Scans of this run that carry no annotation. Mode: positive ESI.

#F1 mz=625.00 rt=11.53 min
HIGH, above 25% of base peak	211.112 / 413.324 / 457.350 / 501.377 / 525.350 / 525.852 / 545.403 / 589.429
MID, 5-25%	89.060 / 133.086 / 196.134 / 210.149 / 228.160 / 369.298 / 414.327 / 458.354 / 502.380 / 526.353 / 546.406 / 563.331 / 564.333 / 590.432

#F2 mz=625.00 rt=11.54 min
HIGH, above 25% of base peak	211.112 / 413.324 / 457.350 / 501.376 / 525.349 / 545.402 / 589.428
MID, 5-25%	89.060 / 133.086 / 196.133 / 210.149 / 228.160 / 369.298 / 414.328 / 458.353 / 502.380 / 525.851 / 526.353 / 546.405 / 561.375 / 563.331 / 590.432

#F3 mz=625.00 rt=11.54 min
HIGH, above 25% of base peak	211.112 / 413.323 / 457.350 / 501.376 / 502.379 / 525.349 / 545.402 / 589.429
MID, 5-25%	89.060 / 133.086 / 196.133 / 210.149 / 414.327 / 458.353 / 525.851 / 526.353 / 546.405 / 561.375 / 563.331 / 578.399 / 590.432
LOW, below 5%	547.407

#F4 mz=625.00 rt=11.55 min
HIGH, above 25% of base peak	211.112 / 413.324 / 457.350 / 501.377 / 502.380 / 525.350 / 545.403 / 589.429
MID, 5-25%	133.087 / 201.047 / 210.149 / 279.095 / 414.328 / 458.354 / 525.852 / 526.354 / 546.406 / 561.373 / 563.331 / 578.399 / 590.433
LOW, below 5%	89.060

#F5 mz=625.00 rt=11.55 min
HIGH, above 25% of base peak	211.112 / 413.324 / 457.350 / 501.377 / 502.380 / 525.350 / 525.852 / 545.403 / 589.429
MID, 5-25%	133.087 / 196.133 / 201.047 / 210.149 / 279.095 / 284.295 / 414.327 / 458.354 / 526.353 / 546.406 / 563.333 / 578.399 / 590.432

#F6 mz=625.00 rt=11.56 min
HIGH, above 25% of base peak	210.149 / 211.112 / 284.295 / 413.324 / 457.350 / 501.376 / 502.380 / 525.350 / 525.851 / 545.403 / 589.428
MID, 5-25%	196.133 / 201.047 / 228.160 / 279.094 / 281.191 / 414.327 / 458.354 / 526.353 / 546.406 / 578.399 / 590.432

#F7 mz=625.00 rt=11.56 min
HIGH, above 25% of base peak	210.149 / 228.160 / 284.296 / 413.323 / 457.350 / 501.377 / 525.350 / 525.852 / 545.403
MID, 5-25%	196.134 / 201.047 / 211.112 / 214.145 / 279.094 / 443.335 / 458.354 / 502.379 / 526.353 / 541.349 / 546.405 / 578.399 / 589.429

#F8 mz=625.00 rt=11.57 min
HIGH, above 25% of base peak	196.134 / 210.150 / 228.160 / 284.295 / 457.350 / 501.376 / 525.350 / 525.852
MID, 5-25%	201.047 / 211.112 / 211.153 / 214.145 / 279.094 / 285.299 / 413.323 / 441.297 / 526.354 / 541.349 / 545.403 / 555.365 / 578.399 / 589.429

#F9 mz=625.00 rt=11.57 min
HIGH, above 25% of base peak	196.134 / 210.149 / 228.160 / 525.350
MID, 5-25%	211.152 / 214.144 / 284.295 / 413.323 / 441.296 / 457.349 / 501.377 / 525.852 / 526.353 / 541.348 / 542.352 / 555.365
LOW, below 5%	201.047 / 229.163 / 279.094 / 443.336 / 545.402 / 563.331

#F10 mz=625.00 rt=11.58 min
HIGH, above 25% of base peak	196.134 / 210.149 / 228.160
MID, 5-25%	211.152 / 214.144 / 284.295 / 441.296 / 525.350 / 525.852 / 541.348 / 542.351 / 555.365
LOW, below 5%	100.113 / 197.137 / 200.165 / 229.163 / 328.212 / 455.311 / 457.348 / 563.331

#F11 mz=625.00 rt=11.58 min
HIGH, above 25% of base peak	196.134 / 210.149 / 228.160 / 541.349
MID, 5-25%	197.137 / 211.152 / 214.144 / 229.163 / 441.296 / 525.350 / 542.352 / 555.365
LOW, below 5%	100.113 / 200.165 / 284.296 / 328.212 / 455.312 / 459.308 / 525.852 / 563.331

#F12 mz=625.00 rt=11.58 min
HIGH, above 25% of base peak	196.134 / 210.149 / 228.160 / 541.349
MID, 5-25%	211.153 / 214.144 / 229.163 / 441.296 / 542.352 / 555.364
LOW, below 5%	100.113 / 197.137 / 200.165 / 328.212 / 455.312 / 459.308 / 525.350 / 563.331

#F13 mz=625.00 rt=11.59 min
HIGH, above 25% of base peak	196.134 / 210.149 / 228.160 / 541.349
MID, 5-25%	211.154 / 214.144 / 229.163 / 441.296 / 542.352 / 555.365
LOW, below 5%	100.112 / 197.137 / 200.165 / 328.212 / 455.312 / 563.331

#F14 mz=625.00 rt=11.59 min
HIGH, above 25% of base peak	196.134 / 210.149 / 228.160
MID, 5-25%	211.152 / 214.144 / 441.297 / 541.349 / 542.352 / 555.364
LOW, below 5%	197.137 / 200.165 / 229.163 / 328.212 / 455.312 / 563.330

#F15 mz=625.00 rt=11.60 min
HIGH, above 25% of base peak	196.134 / 210.149 / 228.160
MID, 5-25%	211.153 / 214.144 / 441.296 / 541.349 / 542.352 / 555.364
LOW, below 5%	197.137 / 200.165 / 229.163 / 328.212 / 455.312 / 563.331

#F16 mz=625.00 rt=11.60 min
HIGH, above 25% of base peak	196.134 / 210.149 / 228.160
MID, 5-25%	211.153 / 214.144 / 441.296 / 541.349 / 542.352 / 555.364
LOW, below 5%	197.137 / 200.165 / 229.163 / 328.212 / 455.312 / 563.331

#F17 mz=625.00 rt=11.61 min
HIGH, above 25% of base peak	196.134 / 210.149 / 228.160
MID, 5-25%	211.153 / 214.144 / 441.296 / 541.349 / 542.352 / 555.365
LOW, below 5%	197.137 / 200.165 / 229.163 / 455.312

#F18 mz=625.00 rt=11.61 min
HIGH, above 25% of base peak	196.134 / 210.150 / 228.160
MID, 5-25%	211.153 / 214.144 / 441.296 / 541.349 / 542.352 / 555.365
LOW, below 5%	197.137 / 200.165 / 229.164 / 328.212 / 455.312

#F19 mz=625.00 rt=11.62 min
HIGH, above 25% of base peak	210.149 / 228.160
MID, 5-25%	196.134 / 211.153 / 214.144 / 441.296 / 541.349 / 542.352 / 555.365
LOW, below 5%	197.137 / 211.113 / 229.163

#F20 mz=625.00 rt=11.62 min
HIGH, above 25% of base peak	196.134 / 210.150 / 228.160
MID, 5-25%	211.112 / 211.152 / 214.144 / 441.296 / 541.349 / 542.352 / 555.365
LOW, below 5%	197.137 / 229.163 / 545.274

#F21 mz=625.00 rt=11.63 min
HIGH, above 25% of base peak	210.150
MID, 5-25%	196.134 / 211.113 / 211.154 / 214.144 / 228.160 / 441.297 / 541.349 / 555.365
LOW, below 5%	196.089 / 212.117 / 229.163 / 542.352 / 545.274

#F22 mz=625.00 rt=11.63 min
HIGH, above 25% of base peak	196.134 / 210.149 / 211.112 / 228.160 / 541.349
MID, 5-25%	196.089 / 211.152 / 212.116 / 214.144 / 441.297 / 542.352 / 545.274 / 555.365
LOW, below 5%	153.070 / 197.136 / 200.165 / 225.128 / 229.163 / 281.191 / 328.212 / 455.312 / 459.309

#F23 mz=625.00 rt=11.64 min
HIGH, above 25% of base peak	196.134 / 210.149 / 211.112 / 228.160
MID, 5-25%	196.089 / 211.152 / 212.116 / 214.144 / 229.163 / 281.191 / 323.147 / 441.297 / 461.361 / 541.348 / 542.352 / 555.364 / 620.410
LOW, below 5%	153.070 / 225.128 / 443.336 / 545.275 / 598.397

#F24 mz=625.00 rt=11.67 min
HIGH, above 25% of base peak	196.133 / 201.047 / 210.149 / 228.160 / 564.607 / 598.397 / 598.898 / 620.410 / 620.912
MID, 5-25%	211.112 / 211.152 / 214.144 / 279.093 / 281.190 / 283.206 / 443.335 / 457.349 / 524.342 / 525.349 / 541.348 / 599.400 / 621.410

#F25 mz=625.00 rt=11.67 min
HIGH, above 25% of base peak	196.133 / 201.047 / 210.149 / 228.160 / 279.093 / 283.206 / 564.608 / 598.396 / 598.897 / 620.409 / 620.911
MID, 5-25%	211.111 / 214.144 / 281.190 / 443.333 / 457.349 / 524.342 / 541.348 / 566.621 / 576.385 / 599.399 / 621.410

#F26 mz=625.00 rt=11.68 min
HIGH, above 25% of base peak	196.133 / 201.047 / 210.149 / 211.112 / 228.160 / 279.094 / 283.206 / 443.336 / 541.351 / 564.608 / 576.384 / 598.397 / 598.898 / 599.398 / 620.410 / 620.911 / 621.410
MID, 5-25%	100.076 / 281.190 / 457.350 / 524.342 / 525.349

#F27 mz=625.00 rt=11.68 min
HIGH, above 25% of base peak	196.133 / 201.047 / 210.149 / 211.113 / 228.160 / 279.094 / 283.206 / 443.334 / 564.608 / 576.381 / 598.396 / 598.899 / 599.400 / 620.409 / 620.911 / 621.410
MID, 5-25%	100.076 / 457.351 / 487.361 / 524.341 / 541.348 / 563.331

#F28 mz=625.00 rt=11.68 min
HIGH, above 25% of base peak	196.133 / 201.047 / 210.149 / 211.112 / 228.160 / 279.093 / 283.205 / 443.334 / 563.331 / 564.608 / 576.384 / 598.396 / 598.898 / 599.400 / 620.409 / 620.911 / 621.407
MID, 5-25%	100.076 / 281.191 / 356.294 / 457.349 / 576.886

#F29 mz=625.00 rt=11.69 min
HIGH, above 25% of base peak	201.047 / 210.149 / 211.111 / 279.094 / 281.191 / 283.206 / 443.334 / 563.333 / 564.608 / 576.385 / 598.397 / 598.898 / 599.399 / 620.410 / 620.912 / 621.408
MID, 5-25%	100.076 / 196.134 / 228.160 / 356.294 / 457.350 / 576.885

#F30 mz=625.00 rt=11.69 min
HIGH, above 25% of base peak	201.046 / 210.149 / 211.112 / 279.095 / 283.206 / 443.335 / 457.351 / 564.607 / 576.383 / 576.887 / 598.395 / 598.898 / 599.401 / 620.409 / 620.911 / 621.409
MID, 5-25%	100.076 / 228.160 / 281.190 / 356.296 / 509.345 / 563.331

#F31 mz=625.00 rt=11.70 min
HIGH, above 25% of base peak	201.047 / 210.149 / 211.112 / 279.094 / 283.206 / 509.345 / 564.608 / 576.384 / 576.885 / 598.397 / 598.898 / 599.399 / 620.410 / 620.910
MID, 5-25%	100.076 / 281.190 / 443.333 / 457.350 / 487.359 / 554.371 / 563.333 / 621.409

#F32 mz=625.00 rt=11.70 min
HIGH, above 25% of base peak	100.076 / 201.047 / 210.149 / 211.112 / 279.094 / 283.205 / 443.332 / 509.344 / 554.371 / 576.383 / 576.885 / 598.396 / 598.898 / 620.409 / 620.910
MID, 5-25%	281.190 / 457.349 / 487.363 / 564.608 / 566.623 / 599.400 / 621.410

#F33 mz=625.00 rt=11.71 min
HIGH, above 25% of base peak	201.047 / 210.149 / 211.112 / 279.094 / 281.191 / 283.206 / 443.335 / 509.345 / 554.371 / 564.608 / 576.384 / 576.886 / 598.396 / 598.898 / 599.400 / 620.410
MID, 5-25%	100.076 / 228.160 / 457.350 / 577.387 / 620.910 / 621.409

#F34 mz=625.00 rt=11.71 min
HIGH, above 25% of base peak	100.076 / 201.047 / 210.150 / 211.113 / 279.094 / 281.190 / 283.206 / 323.147 / 443.336 / 457.350 / 487.361 / 509.345 / 554.370 / 554.873 / 564.608 / 576.384 / 576.886 / 577.387 / 598.397 / 598.898 / 599.399 / 620.410

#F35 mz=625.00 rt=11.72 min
HIGH, above 25% of base peak	100.076 / 201.047 / 210.149 / 211.113 / 279.094 / 283.206 / 323.147 / 427.211 / 443.334 / 457.350 / 509.345 / 554.370 / 554.873 / 564.610 / 576.384 / 576.885 / 577.387 / 598.397 / 598.898 / 620.411
MID, 5-25%	487.361 / 621.405

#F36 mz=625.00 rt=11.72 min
HIGH, above 25% of base peak	100.077 / 201.047 / 210.149 / 279.094 / 283.206 / 323.147 / 427.212 / 554.371 / 554.873 / 576.384 / 576.885 / 577.386 / 598.397 / 598.898 / 620.412
MID, 5-25%	211.113 / 443.334 / 457.349 / 487.362 / 555.372 / 564.607 / 621.405

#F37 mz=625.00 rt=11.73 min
HIGH, above 25% of base peak	201.047 / 210.150 / 279.094 / 283.206 / 427.212 / 554.371 / 554.872 / 576.384 / 576.886 / 577.386 / 598.397 / 598.898
MID, 5-25%	98.962 / 100.076 / 211.113 / 281.191 / 323.147 / 443.335 / 457.351 / 555.371 / 564.609 / 620.411

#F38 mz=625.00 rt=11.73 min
HIGH, above 25% of base peak	201.047 / 210.149 / 279.094 / 283.206 / 554.370 / 554.872 / 576.384 / 576.886 / 577.388 / 598.396 / 598.899
MID, 5-25%	98.962 / 100.076 / 211.111 / 323.148 / 427.212 / 443.335 / 457.350 / 487.362 / 555.372 / 559.416 / 620.410

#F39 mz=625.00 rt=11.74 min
HIGH, above 25% of base peak	201.047 / 210.149 / 279.094 / 283.206 / 554.370 / 554.872 / 576.384 / 576.885 / 577.386 / 598.396
MID, 5-25%	98.962 / 100.076 / 211.113 / 281.190 / 284.209 / 413.324 / 427.211 / 443.335 / 457.349 / 555.373 / 559.418 / 598.898

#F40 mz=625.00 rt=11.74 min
HIGH, above 25% of base peak	201.047 / 279.094 / 283.206 / 554.370 / 554.872 / 576.385 / 576.886 / 577.386 / 598.397
MID, 5-25%	98.962 / 100.076 / 210.149 / 211.112 / 281.190 / 284.210 / 427.211 / 443.336 / 457.349 / 487.362 / 555.374 / 566.622 / 598.898

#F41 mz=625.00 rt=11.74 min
HIGH, above 25% of base peak	201.047 / 279.095 / 283.206 / 554.370 / 554.872 / 555.373 / 576.384 / 576.886
MID, 5-25%	100.076 / 210.149 / 211.112 / 284.209 / 284.295 / 427.211 / 443.333 / 457.349 / 487.363 / 564.607 / 566.623 / 577.386 / 598.396 / 598.899

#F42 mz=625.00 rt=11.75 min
HIGH, above 25% of base peak	201.047 / 279.094 / 283.206 / 554.371 / 554.872 / 576.384 / 576.886
MID, 5-25%	100.076 / 210.149 / 211.112 / 281.191 / 284.208 / 284.295 / 427.211 / 443.334 / 457.350 / 480.551 / 487.362 / 555.374 / 577.387 / 598.396 / 598.898

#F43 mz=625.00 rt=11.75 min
HIGH, above 25% of base peak	283.206 / 284.295 / 554.370 / 554.872 / 576.384 / 576.886
MID, 5-25%	100.076 / 117.092 / 201.047 / 210.149 / 211.112 / 279.095 / 281.191 / 284.209 / 427.211 / 443.335 / 457.349 / 480.550 / 487.361 / 555.372 / 577.385 / 598.396

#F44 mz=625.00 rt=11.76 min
HIGH, above 25% of base peak	283.206 / 284.295 / 554.371 / 554.873 / 576.384
MID, 5-25%	100.076 / 201.046 / 211.113 / 213.127 / 279.095 / 281.190 / 284.210 / 285.299 / 427.211 / 443.336 / 457.351 / 480.551 / 487.362 / 555.373 / 576.886 / 577.387 / 598.395

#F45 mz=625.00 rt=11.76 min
HIGH, above 25% of base peak	283.206 / 284.295 / 554.371 / 554.873
MID, 5-25%	201.047 / 211.113 / 213.127 / 279.094 / 284.210 / 285.299 / 427.211 / 480.551 / 555.375 / 576.385 / 576.886 / 577.388
LOW, below 5%	100.076 / 199.112 / 281.190 / 443.335 / 457.350 / 487.361

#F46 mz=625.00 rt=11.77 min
HIGH, above 25% of base peak	283.206 / 284.295 / 554.371
MID, 5-25%	199.112 / 201.047 / 213.127 / 279.095 / 284.210 / 285.299 / 480.551 / 554.872 / 555.374 / 576.384 / 576.885
LOW, below 5%	100.076 / 197.133 / 211.112 / 281.190 / 427.210 / 443.335 / 577.386

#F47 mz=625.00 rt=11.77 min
HIGH, above 25% of base peak	283.206 / 284.295 / 554.371
MID, 5-25%	213.128 / 279.095 / 284.210 / 285.299 / 554.873 / 555.373 / 576.385 / 576.887
LOW, below 5%	197.133 / 199.112 / 201.047 / 211.112 / 427.211 / 480.551 / 577.387

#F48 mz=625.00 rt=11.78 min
HIGH, above 25% of base peak	283.206 / 284.295 / 554.371
MID, 5-25%	199.112 / 201.047 / 213.127 / 279.094 / 284.210 / 285.299 / 554.873 / 555.374 / 576.384 / 576.886
LOW, below 5%	197.133 / 211.113 / 427.212

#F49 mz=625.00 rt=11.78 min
HIGH, above 25% of base peak	283.206 / 284.295 / 554.371 / 554.873
MID, 5-25%	213.128 / 279.094 / 284.210 / 285.299 / 555.373 / 576.385 / 576.885
LOW, below 5%	197.133 / 199.112 / 201.047 / 210.148 / 211.112 / 427.211

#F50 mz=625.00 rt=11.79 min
HIGH, above 25% of base peak	283.206 / 284.295 / 554.371 / 554.872
MID, 5-25%	199.112 / 201.047 / 210.149 / 213.128 / 279.094 / 284.210 / 285.298 / 555.373 / 576.384 / 576.885
LOW, below 5%	100.076 / 197.133 / 211.112 / 427.211 / 577.384

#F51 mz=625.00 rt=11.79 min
HIGH, above 25% of base peak	283.206 / 284.295 / 554.371 / 554.873
MID, 5-25%	201.047 / 210.148 / 211.112 / 213.127 / 279.094 / 284.209 / 285.299 / 555.373 / 576.384 / 576.885
LOW, below 5%	100.076 / 117.091 / 199.112 / 228.159 / 427.210 / 487.362 / 515.391 / 555.876

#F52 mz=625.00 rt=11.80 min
HIGH, above 25% of base peak	283.206 / 284.295 / 554.371 / 554.872
MID, 5-25%	201.047 / 210.149 / 211.111 / 228.160 / 279.094 / 284.210 / 285.299 / 427.210 / 523.362 / 555.372 / 555.876 / 576.383 / 576.885
LOW, below 5%	100.076 / 213.127 / 487.362 / 515.393 / 577.385

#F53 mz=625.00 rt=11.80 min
HIGH, above 25% of base peak	210.149 / 283.206 / 554.371 / 554.872 / 555.371
MID, 5-25%	201.047 / 228.159 / 279.094 / 284.210 / 284.295 / 523.361 / 573.470 / 576.385 / 576.886
LOW, below 5%	100.076 / 117.091 / 211.112 / 427.210 / 443.335 / 487.364 / 515.391 / 555.875

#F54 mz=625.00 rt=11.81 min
HIGH, above 25% of base peak	210.149 / 554.371 / 554.872 / 555.371
MID, 5-25%	201.047 / 228.160 / 279.094 / 283.206 / 284.295 / 523.360 / 573.472 / 576.384 / 576.884
LOW, below 5%	100.076 / 117.091 / 211.152 / 228.233 / 427.211 / 487.362 / 515.391 / 555.875 / 574.473

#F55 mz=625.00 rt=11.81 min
HIGH, above 25% of base peak	210.149 / 554.371 / 554.872 / 555.371
MID, 5-25%	201.047 / 228.160 / 228.232 / 279.093 / 283.206 / 411.308 / 523.361 / 555.876 / 573.471 / 574.474 / 576.384
LOW, below 5%	100.076 / 117.092 / 211.151 / 310.311 / 455.319 / 487.361 / 576.885

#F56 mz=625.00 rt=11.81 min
HIGH, above 25% of base peak	210.149 / 554.371 / 554.873 / 555.371
MID, 5-25%	201.047 / 211.152 / 228.160 / 228.233 / 279.094 / 310.311 / 411.308 / 523.361 / 573.471 / 574.474 / 576.385
LOW, below 5%	100.076 / 117.092 / 283.265 / 455.318 / 487.360 / 555.874 / 576.886

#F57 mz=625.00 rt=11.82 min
HIGH, above 25% of base peak	210.149 / 554.370 / 554.872 / 555.371
MID, 5-25%	201.046 / 211.152 / 228.160 / 228.233 / 279.094 / 310.311 / 411.308 / 455.328 / 573.471 / 574.474 / 576.383
LOW, below 5%	100.076 / 117.091 / 283.264 / 487.360 / 523.361 / 555.873 / 556.370

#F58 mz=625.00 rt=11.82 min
HIGH, above 25% of base peak	210.149 / 554.370 / 554.872 / 555.371
MID, 5-25%	201.047 / 211.152 / 228.160 / 228.232 / 279.093 / 310.311 / 411.309 / 455.329 / 573.470 / 576.383
LOW, below 5%	117.091 / 283.264 / 471.356 / 487.362 / 555.874 / 556.369 / 574.473 / 587.414

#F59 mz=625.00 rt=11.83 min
HIGH, above 25% of base peak	210.149 / 554.371 / 554.873 / 555.371
MID, 5-25%	201.047 / 228.160 / 228.233 / 279.094 / 283.263 / 310.311 / 411.308 / 455.330 / 555.874 / 573.472
LOW, below 5%	100.076 / 117.091 / 211.152 / 412.311 / 471.357 / 487.363 / 556.370 / 576.384

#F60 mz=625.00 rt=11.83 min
HIGH, above 25% of base peak	210.149 / 554.371 / 554.872 / 555.371
MID, 5-25%	201.047 / 228.160 / 228.233 / 279.094 / 310.311 / 411.308 / 455.332 / 499.360 / 573.472
LOW, below 5%	100.076 / 117.092 / 211.152 / 283.264 / 412.312 / 487.363 / 543.386 / 555.876 / 587.413

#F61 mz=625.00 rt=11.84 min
HIGH, above 25% of base peak	210.149 / 554.370 / 554.871 / 555.371
MID, 5-25%	201.046 / 228.159 / 228.233 / 279.094 / 411.307 / 455.332 / 499.359 / 555.874
LOW, below 5%	100.076 / 117.091 / 211.152 / 283.264 / 310.310 / 457.346 / 487.363 / 543.387 / 556.369 / 587.414

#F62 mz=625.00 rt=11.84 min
HIGH, above 25% of base peak	210.149 / 554.370 / 554.872 / 555.371
MID, 5-25%	201.047 / 228.160 / 279.094 / 411.307 / 455.331 / 499.359 / 555.873
LOW, below 5%	100.076 / 117.091 / 211.152 / 283.263 / 457.347 / 471.361 / 487.363 / 543.387 / 566.624 / 577.359 / 590.598

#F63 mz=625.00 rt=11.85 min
HIGH, above 25% of base peak	210.149 / 554.371 / 554.872 / 555.371
MID, 5-25%	201.047 / 228.160 / 279.094 / 411.307 / 455.331 / 487.364 / 555.874
LOW, below 5%	100.076 / 117.091 / 211.112 / 292.116 / 443.335 / 471.364 / 499.361 / 523.360 / 543.388 / 566.623 / 590.599

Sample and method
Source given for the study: cover crops
Study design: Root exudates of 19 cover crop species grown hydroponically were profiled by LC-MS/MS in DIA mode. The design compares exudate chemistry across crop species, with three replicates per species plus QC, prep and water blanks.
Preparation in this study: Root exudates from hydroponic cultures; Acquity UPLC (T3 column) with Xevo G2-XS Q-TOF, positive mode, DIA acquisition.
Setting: hydroponic
Method: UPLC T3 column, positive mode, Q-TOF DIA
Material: root exudate
Title: CoverCrop RootExudates LCMS/MS DIA
Repository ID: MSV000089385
